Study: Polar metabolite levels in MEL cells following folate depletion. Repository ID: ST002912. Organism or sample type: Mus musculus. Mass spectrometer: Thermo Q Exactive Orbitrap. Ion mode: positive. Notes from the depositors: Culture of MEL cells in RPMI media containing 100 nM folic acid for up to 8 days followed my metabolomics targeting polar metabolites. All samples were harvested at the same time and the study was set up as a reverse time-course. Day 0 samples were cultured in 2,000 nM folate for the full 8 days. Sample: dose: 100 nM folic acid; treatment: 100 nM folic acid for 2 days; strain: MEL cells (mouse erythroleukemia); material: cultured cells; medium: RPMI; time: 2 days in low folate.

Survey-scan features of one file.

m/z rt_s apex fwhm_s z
358.880 1160 8.6e4 8 -
463.872 1160 7.1e4 4 -
582.272 1162 4.1e5 53 1
292.908 1162 9.8e4 10 -
313.143 1162 7.9e4 6 -
261.121 1162 7.6e4 4 -
129.002 1163 2.0e5 10 -
136.950 1163 1.5e5 20 -
261.130 1163 1.2e5 7 -
484.895 1165 4.7e5 45 1
128.961 1165 2.5e5 10 -
286.928 1165 2.3e5 40 -
128.962 1165 1.9e5 10 -
186.944 1165 1.2e5 13 -
549.868 1165 1.1e5 7 -
128.967 1165 7.6e4 6 -
226.936 1165 6.9e4 10 -
116.107 1166 8.6e4 30 -
185.165 1166 7.1e4 19 -
162.953 1167 2.0e5 14 -
128.963 1167 1.2e5 10 -
714.766 1167 1.1e5 10 -
130.159 1167 9.4e4 23 -
704.806 1167 9.3e4 6 -
798.744 1167 7.1e4 7 -
542.857 1169 3.1e5 9 1
502.838 1169 2.5e5 9 -
206.943 1169 2.3e5 26 -
648.820 1169 1.7e5 9 -
630.784 1169 1.5e5 10 -
608.775 1169 1.3e5 10 -
674.747 1169 1.0e5 10 -
96.957 1169 9.7e4 22 -
732.802 1169 7.7e4 9 -
736.748 1169 7.1e4 7 -
502.812 1169 2.8e5 9 1
330.876 1169 8.1e4 8 -
568.784 1170 3.0e5 10 -
396.874 1170 2.7e5 11 -
586.820 1170 1.8e5 10 -
670.803 1170 1.7e5 7 -
564.839 1170 1.4e5 9 -
608.802 1170 1.4e5 10 -
692.783 1170 1.2e5 9 -
652.762 1170 1.2e5 21 -
144.921 1170 1.1e5 6 -
754.783 1170 7.0e4 6 -
440.838 1171 3.3e5 10 1
462.820 1172 6.2e5 10 1
418.856 1172 5.1e5 9 -
224.912 1172 3.5e5 12 -
268.902 1172 3.5e5 8 -
480.856 1172 2.3e5 10 -
524.820 1172 2.2e5 7 -
646.757 1172 8.5e4 6 -
144.066 1172 7.4e4 22 -
168.138 1172 7.1e4 20 -
312.892 1173 7.3e5 9 1
478.794 1173 3.3e5 6 1
228.909 1173 2.6e5 10 -
518.786 1173 1.3e5 6 -
584.758 1173 1.2e5 7 -
562.776 1173 1.1e5 7 -
374.892 1173 1.1e5 10 -
540.794 1173 9.2e4 6 -
664.793 1173 8.8e4 9 -
394.853 1173 7.6e4 7 -
139.050 1173 6.9e4 30 -
412.822 1174 4.4e5 7 1
456.812 1174 1.7e5 7 -
496.830 1174 1.4e5 8 -
518.812 1174 1.3e5 7 -
372.829 1175 6.7e5 8 1
434.830 1175 2.1e5 8 -
218.895 1175 1.8e5 13 -
558.830 1175 1.6e5 9 -
222.917 1175 1.5e5 12 -
284.867 1175 1.3e5 9 -
600.732 1175 1.0e5 6 -
580.812 1175 8.4e4 6 -
500.869 1175 7.5e4 10 -
350.847 1176 6.1e5 8 1
494.768 1176 2.1e5 7 -
144.922 1176 1.5e5 9 -
196.938 1176 7.7e4 12 -
284.876 1176 1.4e5 8 -
388.803 1178 5.8e5 7 1
428.796 1178 3.0e5 7 1
428.821 1178 2.7e5 8 -
178.903 1178 2.3e5 13 -
510.742 1178 2.1e5 6 -
450.804 1178 2.0e5 7 -
574.804 1178 1.9e5 7 -
412.848 1178 1.7e5 10 -
472.786 1178 1.2e5 7 -
596.787 1178 1.0e5 7 -
300.840 1178 1.0e5 9 -
534.786 1178 8.6e4 7 -
240.886 1178 7.9e4 10 -
632.679 1178 6.9e4 7 -
